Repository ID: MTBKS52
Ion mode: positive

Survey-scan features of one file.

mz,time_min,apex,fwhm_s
649.365,15.99,2.8e1,4
661.605,15.99,2.3e1,5
102.132,15.99,1.9e1,4
506.445,15.99,1.9e1,5
354.351,15.99,1.8e1,6
633.376,16.00,5.2e1,4
182.971,16.00,5.0e1,4
510.464,16.00,4.6e1,2
672.582,16.00,3.2e1,9
273.161,16.00,2.4e1,10
142.989,16.00,2.0e1,7
141.969,16.01,6.9e1,7
397.275,16.01,5.0e1,9
588.514,16.01,4.3e1,5
140.997,16.01,3.7e1,9
186.977,16.01,3.2e1,14
626.526,16.01,2.5e1,4
608.561,16.02,7.9e1,4
576.508,16.02,7.4e1,24
228.194,16.02,5.8e1,3
674.618,16.02,4.3e1,4
565.507,16.02,3.7e1,6
439.249,16.02,3.6e1,4
496.458,16.02,2.9e1,6
616.378,16.02,2.9e1,3
651.615,16.02,2.9e1,3
715.156,16.02,2.1e1,7
333.286,16.02,1.8e1,4
594.562,16.02,7.3e1,4
294.280,16.02,6.2e1,4
313.309,16.02,5.5e1,3
702.630,16.02,2.7e1,5
575.491,16.02,2.5e1,5
624.601,16.03,5.2e1,7
638.620,16.03,4.9e1,7
523.475,16.03,2.5e1,10
113.020,16.03,2.2e1,8
643.539,16.03,1.7e1,4
301.136,16.03,1.5e1,4
603.524,16.04,3.4e1,6
